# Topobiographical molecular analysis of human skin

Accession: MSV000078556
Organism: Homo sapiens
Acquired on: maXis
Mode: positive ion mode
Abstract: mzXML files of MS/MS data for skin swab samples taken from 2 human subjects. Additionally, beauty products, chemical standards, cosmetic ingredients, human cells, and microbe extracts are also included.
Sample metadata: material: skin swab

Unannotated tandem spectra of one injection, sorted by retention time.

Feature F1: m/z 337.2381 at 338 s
peak_mz | norm. int.
105.032 | 1.00
279.195 | 0.92
313.126 | 0.88
95.047 | 0.84
251.102 | 0.84
119.088 | 0.80
161.133 | 0.80
253.110 | 0.80
317.262 | 0.80
155.106 | 0.76
159.120 | 0.76
335.210 | 0.76

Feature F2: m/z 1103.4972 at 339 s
peak_mz | norm. int.
1103.487 | 1.00
94.076 | 0.06
446.034 | 0.06
521.291 | 0.06
739.338 | 0.06
265.175 | 0.06
234.143 | 0.06
771.297 | 0.06
820.555 | 0.06
942.653 | 0.06
1064.941 | 0.06
1052.992 | 0.05
1099.451 | 0.05
185.093 | 0.05
1101.530 | 0.05

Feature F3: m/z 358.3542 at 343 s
peak_mz | norm. int.
296.296 | 1.00
358.349 | 0.13
297.299 | 0.12
163.075 | 0.07
356.354 | 0.06
298.301 | 0.04
105.033 | 0.03
296.357 | 0.03

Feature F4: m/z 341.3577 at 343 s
peak_mz | norm. int.
341.353 | 1.00
296.296 | 0.19
163.077 | 0.07
105.033 | 0.06
91.054 | 0.06
339.347 | 0.05
297.296 | 0.04
188.064 | 0.03
197.048 | 0.03
323.258 | 0.03
263.203 | 0.03
307.261 | 0.03
339.113 | 0.03
115.087 | 0.03
178.143 | 0.03
207.140 | 0.03

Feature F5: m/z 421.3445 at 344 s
peak_mz | norm. int.
421.340 | 1.00
318.275 | 0.24
296.292 | 0.12
363.334 | 0.09
148.083 | 0.07
163.148 | 0.07
241.079 | 0.07
139.007 | 0.07
139.112 | 0.07
235.124 | 0.07
273.143 | 0.07
394.256 | 0.07
401.151 | 0.07
419.277 | 0.07
183.113 | 0.07
189.977 | 0.07
210.120 | 0.07
346.070 | 0.07
419.136 | 0.07
147.047 | 0.06
285.883 | 0.06
415.152 | 0.06
375.205 | 0.06
397.160 | 0.06
320.293 | 0.05
418.391 | 0.04

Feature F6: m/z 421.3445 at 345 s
peak_mz | norm. int.
421.340 | 1.00
363.332 | 0.11
296.298 | 0.09
318.279 | 0.08
126.054 | 0.08
297.299 | 0.07
364.344 | 0.05
389.083 | 0.04
95.049 | 0.03
251.143 | 0.03
390.106 | 0.03
319.293 | 0.03
419.778 | 0.03
205.105 | 0.02
130.079 | 0.02
226.142 | 0.02
311.226 | 0.02
419.133 | 0.02
379.142 | 0.02
411.361 | 0.02
418.835 | 0.02
419.330 | 0.02
400.911 | 0.02
419.212 | 0.02
149.021 | 0.02
192.107 | 0.02
229.091 | 0.02
298.298 | 0.02

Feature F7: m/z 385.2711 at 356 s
peak_mz | norm. int.
196.095 | 1.00
138.089 | 0.31
197.098 | 0.15
133.101 | 0.13
139.093 | 0.13
367.148 | 0.13
355.659 | 0.12
123.076 | 0.12
249.156 | 0.12
297.200 | 0.12
226.070 | 0.11
217.042 | 0.11
280.233 | 0.11
285.153 | 0.11
289.173 | 0.11
308.269 | 0.11
353.271 | 0.11
383.364 | 0.10
322.316 | 0.08

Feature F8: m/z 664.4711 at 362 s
peak_mz | norm. int.
365.135 | 1.00
664.462 | 0.72
366.142 | 0.30
367.140 | 0.20
647.434 | 0.16
118.083 | 0.12
234.192 | 0.09
233.190 | 0.09
648.437 | 0.07
103.059 | 0.07
109.101 | 0.07
141.117 | 0.07
279.218 | 0.07
660.882 | 0.07
662.944 | 0.06
318.191 | 0.06
339.242 | 0.06
372.251 | 0.06
167.988 | 0.06
225.034 | 0.06
514.022 | 0.06
105.036 | 0.06
280.289 | 0.06
415.293 | 0.06
156.993 | 0.05
221.076 | 0.05
297.182 | 0.05
317.142 | 0.05

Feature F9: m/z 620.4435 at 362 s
peak_mz | norm. int.
620.436 | 1.00
603.407 | 0.53
133.088 | 0.14
321.238 | 0.13
175.101 | 0.10
267.907 | 0.10
492.280 | 0.10
155.086 | 0.09
604.415 | 0.09
156.100 | 0.09
277.217 | 0.09
403.227 | 0.09
583.368 | 0.09
279.165 | 0.09
289.159 | 0.09
219.121 | 0.08
221.140 | 0.08
322.114 | 0.08
448.249 | 0.08
491.283 | 0.08
581.324 | 0.08
616.912 | 0.08
107.048 | 0.08
121.068 | 0.08
293.216 | 0.08
343.220 | 0.08
430.208 | 0.08
449.222 | 0.08

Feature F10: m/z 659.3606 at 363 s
peak_mz | norm. int.
365.135 | 1.00
121.070 | 0.17
317.213 | 0.13
366.137 | 0.13
207.143 | 0.10
362.127 | 0.10
106.037 | 0.09
357.216 | 0.09
491.198 | 0.09
579.332 | 0.09
344.163 | 0.09
253.119 | 0.08
312.229 | 0.08
512.400 | 0.08
539.370 | 0.08
233.210 | 0.08
286.101 | 0.08
351.199 | 0.08
383.151 | 0.08
493.284 | 0.08
546.244 | 0.08
640.435 | 0.08
132.052 | 0.08
253.182 | 0.08
321.276 | 0.08
369.666 | 0.08
462.115 | 0.08
339.238 | 0.07

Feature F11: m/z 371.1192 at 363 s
peak_mz | norm. int.
163.076 | 1.00
371.114 | 0.89
105.034 | 0.68
368.144 | 0.20
283.269 | 0.20
368.361 | 0.18
309.089 | 0.17
369.392 | 0.17
310.092 | 0.16
164.081 | 0.15
369.115 | 0.15
369.347 | 0.13
268.264 | 0.12
310.308 | 0.12
311.063 | 0.12
354.332 | 0.12
253.023 | 0.11
178.095 | 0.11
369.147 | 0.10
135.115 | 0.09
339.253 | 0.09
262.999 | 0.09
129.054 | 0.08
190.995 | 0.08
213.969 | 0.08
277.219 | 0.08
345.696 | 0.08
351.650 | 0.08

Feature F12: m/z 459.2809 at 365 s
peak_mz | norm. int.
191.108 | 1.00
309.205 | 0.35
173.096 | 0.27
163.075 | 0.24
107.050 | 0.21
105.035 | 0.19
192.110 | 0.19
323.165 | 0.18
135.081 | 0.15
253.146 | 0.15
161.093 | 0.11
328.059 | 0.11
315.998 | 0.11
310.046 | 0.10
234.101 | 0.09
297.992 | 0.09
338.050 | 0.09
337.177 | 0.08
115.055 | 0.08
119.073 | 0.08
165.092 | 0.08
213.181 | 0.08
252.127 | 0.08
354.146 | 0.08
130.081 | 0.07
149.972 | 0.07
193.112 | 0.07
324.170 | 0.07

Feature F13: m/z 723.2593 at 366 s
peak_mz | norm. int.
381.110 | 1.00
382.114 | 0.23
383.114 | 0.11
365.135 | 0.08
721.472 | 0.05
109.066 | 0.05
233.789 | 0.05
177.105 | 0.04
175.136 | 0.04
211.981 | 0.04
383.174 | 0.04
261.111 | 0.04
309.191 | 0.04
385.118 | 0.04
641.856 | 0.04
159.105 | 0.03
463.227 | 0.03
519.418 | 0.03
614.516 | 0.03
133.085 | 0.03
147.045 | 0.03
671.341 | 0.03
684.692 | 0.03
183.097 | 0.03
212.135 | 0.03
275.167 | 0.03
604.211 | 0.03
663.288 | 0.03

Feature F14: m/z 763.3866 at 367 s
peak_mz | norm. int.
421.235 | 1.00
422.236 | 0.25
365.136 | 0.19
437.082 | 0.08
423.242 | 0.06
321.146 | 0.05
146.987 | 0.05
163.078 | 0.05
366.138 | 0.04
399.255 | 0.04
436.088 | 0.04
180.005 | 0.04
453.108 | 0.04
141.089 | 0.04
273.110 | 0.04
377.121 | 0.03
106.061 | 0.03
198.032 | 0.03
221.053 | 0.03
421.050 | 0.03
505.740 | 0.03
592.310 | 0.03
197.007 | 0.03
227.070 | 0.03
551.182 | 0.03
729.485 | 0.03
133.089 | 0.03
227.133 | 0.03

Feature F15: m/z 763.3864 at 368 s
peak_mz | norm. int.
421.233 | 1.00
297.239 | 0.38
422.242 | 0.25
667.417 | 0.20
411.176 | 0.16
423.242 | 0.13
365.134 | 0.13
377.196 | 0.12
146.985 | 0.12
378.204 | 0.12
364.185 | 0.12
347.185 | 0.11
221.056 | 0.09
455.718 | 0.09
321.146 | 0.08
133.082 | 0.08
602.437 | 0.08
203.041 | 0.07
361.252 | 0.07
163.082 | 0.07
257.120 | 0.07
292.290 | 0.07
133.103 | 0.07
415.151 | 0.07
420.198 | 0.07
503.306 | 0.07
579.012 | 0.07
682.408 | 0.07

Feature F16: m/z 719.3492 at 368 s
peak_mz | norm. int.
365.137 | 1.00
381.111 | 0.43
366.137 | 0.27
382.114 | 0.10
177.109 | 0.09
637.411 | 0.09
297.235 | 0.07
168.109 | 0.05
367.134 | 0.05
146.096 | 0.05
215.128 | 0.05
163.075 | 0.05
514.757 | 0.05
544.833 | 0.04
133.082 | 0.04
134.040 | 0.04
165.056 | 0.04
263.193 | 0.04
178.106 | 0.04
331.209 | 0.04
377.184 | 0.04
452.169 | 0.04
697.859 | 0.04
277.219 | 0.04
315.230 | 0.04
440.125 | 0.04
670.388 | 0.04

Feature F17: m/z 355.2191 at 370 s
peak_mz | norm. int.
107.071 | 1.00
187.026 | 0.25
275.260 | 0.11
113.131 | 0.08
254.249 | 0.08
353.177 | 0.07
332.161 | 0.07
111.116 | 0.06
163.146 | 0.06
167.085 | 0.06
108.075 | 0.06
265.252 | 0.06
293.206 | 0.06
113.966 | 0.05
119.086 | 0.05
124.989 | 0.05
167.146 | 0.05
221.150 | 0.05
227.199 | 0.05
315.120 | 0.05
171.118 | 0.05
187.954 | 0.05
333.249 | 0.05
276.267 | 0.04
327.303 | 0.04
331.295 | 0.04

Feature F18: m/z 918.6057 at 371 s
peak_mz | norm. int.
677.975 | 1.00
789.991 | 0.86
227.202 | 0.59
918.596 | 0.57
565.964 | 0.56
321.929 | 0.50
433.942 | 0.36
563.964 | 0.35
657.968 | 0.28
247.932 | 0.27
453.948 | 0.27
545.955 | 0.21
319.937 | 0.16
341.936 | 0.16
250.914 | 0.16
411.938 | 0.14
249.928 | 0.12
678.975 | 0.12
523.948 | 0.11
228.204 | 0.11
229.921 | 0.11
790.986 | 0.11
431.947 | 0.10
566.961 | 0.10
301.928 | 0.09
331.970 | 0.09
245.935 | 0.09
299.931 | 0.09

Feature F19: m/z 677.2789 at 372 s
peak_mz | norm. int.
365.136 | 1.00
366.139 | 0.26
367.139 | 0.12
337.104 | 0.07
675.430 | 0.06
227.201 | 0.06
335.120 | 0.05
271.227 | 0.05
341.197 | 0.05
177.120 | 0.04
363.235 | 0.04
495.340 | 0.04
499.286 | 0.04
517.246 | 0.04
600.467 | 0.04
656.429 | 0.04
141.117 | 0.04
243.095 | 0.04
277.060 | 0.04
337.198 | 0.04
338.200 | 0.04
350.131 | 0.04
365.314 | 0.04
399.185 | 0.04
354.026 | 0.03
236.134 | 0.03
278.143 | 0.03
397.194 | 0.03

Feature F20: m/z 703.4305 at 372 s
peak_mz | norm. int.
703.422 | 1.00
365.136 | 0.26
701.475 | 0.10
221.141 | 0.08
366.132 | 0.07
699.484 | 0.07
228.200 | 0.06
321.239 | 0.06
163.076 | 0.06
235.139 | 0.06
138.054 | 0.05
252.841 | 0.05
265.165 | 0.05
241.143 | 0.05
234.153 | 0.05
255.163 | 0.05
379.188 | 0.05
121.038 | 0.05
244.175 | 0.05
337.115 | 0.05
448.275 | 0.05
98.102 | 0.04
99.082 | 0.04
227.198 | 0.04
698.431 | 0.04
233.110 | 0.04
548.282 | 0.04
637.411 | 0.04

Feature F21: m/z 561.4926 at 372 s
peak_mz | norm. int.
561.489 | 1.00
109.101 | 0.13
227.206 | 0.13
179.107 | 0.08
151.045 | 0.08
309.285 | 0.08
119.089 | 0.08
188.099 | 0.08
296.183 | 0.07
426.218 | 0.07
508.497 | 0.07
133.025 | 0.07
151.150 | 0.07
179.070 | 0.07
252.996 | 0.07
275.174 | 0.07
159.118 | 0.07
345.210 | 0.07
346.210 | 0.07
445.392 | 0.07
483.697 | 0.07
110.106 | 0.06
136.122 | 0.06
259.203 | 0.06
285.184 | 0.06
376.159 | 0.06
450.074 | 0.06
233.147 | 0.06

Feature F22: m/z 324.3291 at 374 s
peak_mz | norm. int.
324.326 | 1.00
285.283 | 0.14
275.153 | 0.09
151.118 | 0.05
304.181 | 0.05
163.147 | 0.04
179.065 | 0.04
137.096 | 0.04
143.003 | 0.04
119.014 | 0.04
151.147 | 0.04
189.074 | 0.04
183.102 | 0.04
225.192 | 0.04
263.107 | 0.03
283.263 | 0.03
291.178 | 0.03
293.169 | 0.03
300.193 | 0.03
309.261 | 0.03
322.241 | 0.03
303.296 | 0.03
239.131 | 0.03

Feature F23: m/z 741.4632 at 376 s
peak_mz | norm. int.
443.205 | 1.00
444.208 | 0.26
227.200 | 0.10
445.206 | 0.10
142.939 | 0.08
446.208 | 0.04
363.249 | 0.04
737.495 | 0.03
355.159 | 0.03
738.465 | 0.02
538.319 | 0.02

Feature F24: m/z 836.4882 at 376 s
peak_mz | norm. int.
341.267 | 1.00
421.222 | 0.78
342.271 | 0.25
443.205 | 0.19
422.223 | 0.16
227.199 | 0.14
423.217 | 0.08
761.482 | 0.08
756.484 | 0.07
337.317 | 0.07
834.581 | 0.07
225.043 | 0.06
417.274 | 0.06
343.269 | 0.06
336.311 | 0.06
319.282 | 0.05
755.472 | 0.05
762.499 | 0.05
228.204 | 0.05
418.267 | 0.04
741.469 | 0.04
817.536 | 0.04
444.208 | 0.04
177.114 | 0.04
437.191 | 0.04
455.204 | 0.04
833.596 | 0.04
311.146 | 0.04

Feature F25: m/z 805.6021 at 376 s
peak_mz | norm. int.
324.327 | 1.00
385.379 | 0.88
325.331 | 0.29
386.382 | 0.21
443.202 | 0.19
444.203 | 0.10
191.108 | 0.10
802.487 | 0.09
341.267 | 0.08
798.522 | 0.07
387.385 | 0.07
421.226 | 0.07
805.600 | 0.07
210.098 | 0.06
384.967 | 0.06
390.275 | 0.06
107.086 | 0.06
173.137 | 0.06
255.229 | 0.06
362.232 | 0.06
363.243 | 0.06
384.300 | 0.06
202.144 | 0.06
219.133 | 0.06
294.222 | 0.06
307.167 | 0.06
375.211 | 0.06
454.150 | 0.06

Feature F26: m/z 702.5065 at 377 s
peak_mz | norm. int.
227.201 | 1.00
702.499 | 0.73
685.470 | 0.24
228.203 | 0.20
341.262 | 0.11
686.476 | 0.11
133.087 | 0.10
229.203 | 0.08
149.026 | 0.06
276.115 | 0.05
422.230 | 0.05
698.973 | 0.05
109.103 | 0.05
177.111 | 0.05
196.979 | 0.05
331.227 | 0.05
342.267 | 0.05
381.806 | 0.05
420.072 | 0.05
159.100 | 0.05
181.192 | 0.05
209.042 | 0.05
264.214 | 0.05
265.168 | 0.05
319.238 | 0.05
343.158 | 0.05
379.091 | 0.05
421.317 | 0.05

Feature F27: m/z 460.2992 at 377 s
peak_mz | norm. int.
363.311 | 1.00
364.313 | 0.25
195.123 | 0.17
380.336 | 0.05
177.114 | 0.05
213.229 | 0.04
133.088 | 0.03
257.250 | 0.03
319.280 | 0.03
335.259 | 0.02
382.362 | 0.02
443.267 | 0.02

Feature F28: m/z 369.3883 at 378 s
peak_mz | norm. int.
369.385 | 1.00
324.326 | 0.10
325.330 | 0.03

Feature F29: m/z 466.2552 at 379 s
peak_mz | norm. int.
385.293 | 1.00
386.296 | 0.31
227.201 | 0.11
451.366 | 0.05
228.204 | 0.03
387.298 | 0.03
283.175 | 0.03
380.184 | 0.03
133.086 | 0.02

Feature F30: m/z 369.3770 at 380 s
peak_mz | norm. int.
324.327 | 1.00
325.332 | 0.26
109.102 | 0.05

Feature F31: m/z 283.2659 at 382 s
peak_mz | norm. int.
247.239 | 1.00
177.162 | 0.96
121.101 | 0.87
195.175 | 0.69
163.151 | 0.58
115.076 | 0.53
135.124 | 0.53
209.194 | 0.53
108.094 | 0.51
191.170 | 0.51
139.115 | 0.47
229.214 | 0.47
268.269 | 0.47
149.133 | 0.44
161.135 | 0.44
168.107 | 0.44
243.232 | 0.44
263.236 | 0.44
129.126 | 0.42
247.176 | 0.42
265.197 | 0.42

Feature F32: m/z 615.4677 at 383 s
peak_mz | norm. int.
319.224 | 1.00
320.232 | 0.21
613.390 | 0.16
337.107 | 0.11
381.210 | 0.07
236.107 | 0.07
379.157 | 0.07
221.147 | 0.07
210.159 | 0.06
317.211 | 0.06
133.082 | 0.06
583.854 | 0.06
597.430 | 0.06
104.044 | 0.06
147.096 | 0.06
451.345 | 0.06
563.724 | 0.06
273.169 | 0.05
613.900 | 0.05
211.201 | 0.05
279.063 | 0.05
341.205 | 0.05
397.353 | 0.05
579.395 | 0.05
98.104 | 0.05
177.117 | 0.05
190.948 | 0.05
415.030 | 0.05

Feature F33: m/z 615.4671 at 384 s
peak_mz | norm. int.
319.224 | 1.00
320.226 | 0.30
613.390 | 0.17
613.466 | 0.07
397.272 | 0.06
335.274 | 0.06
612.468 | 0.06
168.114 | 0.05
321.227 | 0.05
309.271 | 0.05
480.327 | 0.05
164.076 | 0.05
207.029 | 0.05
219.100 | 0.05
241.100 | 0.05
317.213 | 0.05
204.192 | 0.04
263.158 | 0.04
582.365 | 0.04
598.451 | 0.04
612.339 | 0.04
141.115 | 0.04
291.222 | 0.04
441.394 | 0.04
530.464 | 0.04
579.337 | 0.04
580.400 | 0.04
233.137 | 0.04

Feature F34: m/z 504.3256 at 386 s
peak_mz | norm. int.
407.338 | 1.00
424.362 | 0.33
408.339 | 0.22
239.150 | 0.07
485.348 | 0.07
425.365 | 0.06
409.345 | 0.06
133.086 | 0.04
301.271 | 0.04
177.114 | 0.04
257.249 | 0.03
221.137 | 0.03
359.204 | 0.03
426.370 | 0.03
213.220 | 0.03
486.343 | 0.02

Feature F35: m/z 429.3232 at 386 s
peak_mz | norm. int.
429.318 | 1.00
324.326 | 0.48
325.328 | 0.14
427.386 | 0.04
384.218 | 0.04
209.117 | 0.03
265.259 | 0.03
144.073 | 0.03
194.157 | 0.03
278.201 | 0.03
289.152 | 0.03
321.152 | 0.03
387.174 | 0.03
133.087 | 0.03
177.112 | 0.03
419.220 | 0.03
286.192 | 0.03
171.102 | 0.03
177.094 | 0.03
185.055 | 0.03
342.204 | 0.03
128.990 | 0.02
257.194 | 0.02
326.325 | 0.02
350.120 | 0.02
427.270 | 0.02
371.221 | 0.02
411.329 | 0.02

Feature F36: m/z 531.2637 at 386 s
peak_mz | norm. int.
531.257 | 1.00
427.307 | 0.11
529.361 | 0.11
452.399 | 0.09
232.128 | 0.09
335.262 | 0.08
191.112 | 0.06
363.239 | 0.06
528.242 | 0.06
414.738 | 0.06
497.347 | 0.06
175.090 | 0.06
155.098 | 0.05
263.158 | 0.05
292.244 | 0.05
334.270 | 0.05
335.828 | 0.05
425.480 | 0.05
528.339 | 0.05
133.020 | 0.05
241.150 | 0.05
275.190 | 0.05
368.212 | 0.05
395.259 | 0.05
451.312 | 0.05
302.284 | 0.04
363.269 | 0.04
507.252 | 0.04

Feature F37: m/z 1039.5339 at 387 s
peak_mz | norm. int.
531.258 | 1.00
1039.527 | 0.28
532.260 | 0.28
533.259 | 0.10
429.320 | 0.06
411.309 | 0.04
451.303 | 0.04
430.322 | 0.03
412.314 | 0.03
525.245 | 0.03
534.263 | 0.02
445.279 | 0.02

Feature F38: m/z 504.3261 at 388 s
peak_mz | norm. int.
407.337 | 1.00
424.363 | 0.42
408.339 | 0.31
485.345 | 0.15
359.205 | 0.11
425.365 | 0.11
133.088 | 0.10
502.374 | 0.09
239.150 | 0.09
486.350 | 0.08
409.340 | 0.07
177.113 | 0.06
257.250 | 0.06
227.139 | 0.03
189.123 | 0.03
291.243 | 0.03
360.211 | 0.03
501.316 | 0.03
280.114 | 0.03
221.134 | 0.03
429.309 | 0.03
460.177 | 0.03
315.179 | 0.03
301.272 | 0.02
135.085 | 0.02
232.137 | 0.02
135.046 | 0.02
391.823 | 0.02

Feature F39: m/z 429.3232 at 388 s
peak_mz | norm. int.
429.317 | 1.00
324.326 | 0.36
325.328 | 0.19
188.102 | 0.09
371.201 | 0.08
311.297 | 0.07
410.347 | 0.07
144.082 | 0.06
184.990 | 0.06
191.179 | 0.06
295.236 | 0.06
427.385 | 0.06
151.101 | 0.05
411.344 | 0.05
113.135 | 0.05
124.015 | 0.05
133.087 | 0.05
352.318 | 0.05
109.102 | 0.05
371.161 | 0.05
97.099 | 0.05
193.150 | 0.05
228.147 | 0.05
312.296 | 0.05
327.270 | 0.04
412.058 | 0.04
233.123 | 0.04
398.776 | 0.04

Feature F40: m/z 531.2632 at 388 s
peak_mz | norm. int.
451.364 | 1.00
529.356 | 0.35
221.138 | 0.31
257.244 | 0.28
436.780 | 0.26
133.088 | 0.21
452.365 | 0.20
283.178 | 0.19
301.273 | 0.16
233.078 | 0.14
155.103 | 0.14
284.182 | 0.13
142.942 | 0.13
233.104 | 0.11
427.302 | 0.11
387.253 | 0.11
161.095 | 0.10
254.135 | 0.10
295.167 | 0.10
313.742 | 0.10
186.114 | 0.10
301.299 | 0.10
361.770 | 0.10
523.335 | 0.10
188.105 | 0.09
210.118 | 0.09
392.788 | 0.09
497.333 | 0.09

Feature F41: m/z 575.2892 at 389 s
peak_mz | norm. int.
575.284 | 1.00
149.056 | 0.04
455.332 | 0.03
471.331 | 0.03
456.336 | 0.03
573.401 | 0.03
195.059 | 0.02
142.940 | 0.02
495.328 | 0.02
243.121 | 0.02
105.033 | 0.02
177.112 | 0.02
565.414 | 0.02
567.367 | 0.02
573.262 | 0.02
193.087 | 0.02
461.265 | 0.02
408.270 | 0.02
257.252 | 0.02
363.250 | 0.02
383.269 | 0.01
275.199 | 0.01
496.320 | 0.01
193.049 | 0.01
371.232 | 0.01
573.339 | 0.01
235.139 | 0.01
239.087 | 0.01

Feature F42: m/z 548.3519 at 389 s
peak_mz | norm. int.
451.363 | 1.00
468.389 | 0.88
452.365 | 0.33
469.391 | 0.28
283.176 | 0.13
301.272 | 0.08
453.366 | 0.07
473.343 | 0.07
221.139 | 0.07
257.247 | 0.06
470.388 | 0.06
133.086 | 0.06
546.401 | 0.05
213.221 | 0.04
543.382 | 0.04
529.370 | 0.03
542.885 | 0.03
314.221 | 0.03
261.204 | 0.03
403.236 | 0.03
336.261 | 0.02
467.125 | 0.02
534.364 | 0.02
177.118 | 0.02
246.124 | 0.02
248.174 | 0.02
199.122 | 0.02
283.233 | 0.02

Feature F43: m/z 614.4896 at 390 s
peak_mz | norm. int.
614.484 | 1.00
597.458 | 0.35
133.084 | 0.23
177.113 | 0.21
221.141 | 0.19
473.339 | 0.16
595.450 | 0.13
612.463 | 0.12
276.154 | 0.11
611.668 | 0.10
233.074 | 0.10
317.702 | 0.10
161.062 | 0.10
113.135 | 0.09
343.261 | 0.09
161.095 | 0.09
598.455 | 0.09
159.115 | 0.08
243.167 | 0.08
265.162 | 0.08
299.693 | 0.08
577.181 | 0.08
582.370 | 0.08
125.098 | 0.08
131.072 | 0.08
285.180 | 0.08
516.351 | 0.08
567.274 | 0.08

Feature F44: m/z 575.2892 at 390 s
peak_mz | norm. int.
575.283 | 1.00
455.336 | 0.06
142.940 | 0.03
471.329 | 0.03
239.087 | 0.03
495.326 | 0.02
193.047 | 0.02
497.415 | 0.02
383.279 | 0.02
496.429 | 0.02
275.197 | 0.02
287.142 | 0.02
573.402 | 0.02
195.060 | 0.02
240.091 | 0.01
243.117 | 0.01
265.165 | 0.01
363.244 | 0.01
266.104 | 0.01
149.059 | 0.01
221.073 | 0.01
456.334 | 0.01
319.228 | 0.01
407.276 | 0.01
237.068 | 0.01
106.993 | 0.01
151.038 | 0.01
427.304 | 0.01

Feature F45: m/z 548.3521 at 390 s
peak_mz | norm. int.
468.390 | 1.00
451.364 | 0.89
452.367 | 0.25
469.393 | 0.20
473.350 | 0.11
283.176 | 0.07
257.248 | 0.06
177.114 | 0.05
133.085 | 0.05
470.394 | 0.04
453.366 | 0.04
124.989 | 0.03
545.338 | 0.03
143.001 | 0.02
169.196 | 0.02
546.359 | 0.02

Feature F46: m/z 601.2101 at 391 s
peak_mz | norm. int.
601.204 | 1.00
518.375 | 0.18
415.258 | 0.06
517.374 | 0.06
163.077 | 0.04
149.059 | 0.04
221.136 | 0.04
474.349 | 0.04
481.277 | 0.03
520.386 | 0.03
473.354 | 0.03
175.096 | 0.03
386.732 | 0.03
596.398 | 0.03
177.105 | 0.03
210.118 | 0.03
233.080 | 0.03
254.142 | 0.03
105.035 | 0.02
133.091 | 0.02
271.227 | 0.02
320.742 | 0.02
337.096 | 0.02
365.139 | 0.02
313.207 | 0.02
502.809 | 0.02
231.063 | 0.02
364.186 | 0.02

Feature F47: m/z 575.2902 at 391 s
peak_mz | norm. int.
575.285 | 1.00
495.390 | 0.09
455.335 | 0.07
239.089 | 0.04
496.395 | 0.04
327.202 | 0.03
163.076 | 0.03
451.303 | 0.03
142.938 | 0.03
133.089 | 0.03
257.251 | 0.02
149.059 | 0.02
195.059 | 0.02
495.322 | 0.02
177.113 | 0.02
221.117 | 0.02
275.199 | 0.02
494.308 | 0.02
573.388 | 0.02
471.328 | 0.01
213.225 | 0.01
134.096 | 0.01
243.124 | 0.01
265.103 | 0.01
328.204 | 0.01
283.151 | 0.01
193.046 | 0.01
221.140 | 0.01

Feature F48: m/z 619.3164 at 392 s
peak_mz | norm. int.
619.311 | 1.00
499.361 | 0.12
500.363 | 0.04
239.086 | 0.03
142.940 | 0.03
515.357 | 0.03
195.060 | 0.03
243.122 | 0.02
539.415 | 0.02
331.173 | 0.01
265.105 | 0.01
133.086 | 0.01
539.350 | 0.01
237.072 | 0.01
617.415 | 0.01
309.130 | 0.01
616.483 | 0.01
455.336 | 0.01
501.375 | 0.01
221.077 | 0.01
287.146 | 0.01
516.364 | 0.01
151.035 | 0.01
616.292 | 0.01
283.115 | 0.01
540.439 | 0.01
495.329 | 0.01
531.262 | 0.01

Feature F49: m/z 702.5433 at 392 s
peak_mz | norm. int.
702.534 | 1.00
685.511 | 0.22
686.516 | 0.10
133.086 | 0.07
619.306 | 0.06
700.526 | 0.05
309.193 | 0.05
315.294 | 0.05
133.107 | 0.04
353.215 | 0.04
635.305 | 0.04
503.310 | 0.04
221.137 | 0.03
239.143 | 0.03
244.048 | 0.03
387.209 | 0.03
699.477 | 0.03
177.112 | 0.03
183.204 | 0.03
227.166 | 0.03
245.068 | 0.03
421.242 | 0.03
539.365 | 0.03
670.414 | 0.03
109.101 | 0.03
114.135 | 0.03
240.129 | 0.03
290.181 | 0.03

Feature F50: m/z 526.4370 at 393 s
peak_mz | norm. int.
526.432 | 1.00
509.406 | 0.84
327.202 | 0.41
510.408 | 0.21
133.087 | 0.20
177.112 | 0.20
507.384 | 0.14
328.206 | 0.13
511.408 | 0.13
221.141 | 0.13
524.413 | 0.12
313.281 | 0.08
421.347 | 0.08
239.148 | 0.07
309.187 | 0.07
283.176 | 0.07
183.097 | 0.06
196.968 | 0.06
245.135 | 0.06
119.014 | 0.06
155.032 | 0.06
227.238 | 0.06
255.243 | 0.06
329.673 | 0.06
399.301 | 0.06
485.347 | 0.06
487.346 | 0.06
134.089 | 0.06

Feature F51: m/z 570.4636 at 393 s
peak_mz | norm. int.
570.456 | 1.00
553.431 | 0.62
554.433 | 0.28
371.227 | 0.27
265.161 | 0.18
177.113 | 0.17
327.203 | 0.17
133.089 | 0.13
221.132 | 0.10
495.388 | 0.09
271.265 | 0.08
568.437 | 0.08
468.273 | 0.07
301.273 | 0.07
315.290 | 0.07
283.173 | 0.06
551.419 | 0.06
372.227 | 0.06
527.999 | 0.06
536.987 | 0.06
199.128 | 0.05
257.244 | 0.05
287.189 | 0.05
537.507 | 0.05
538.319 | 0.05
153.989 | 0.05
227.240 | 0.05
279.199 | 0.05
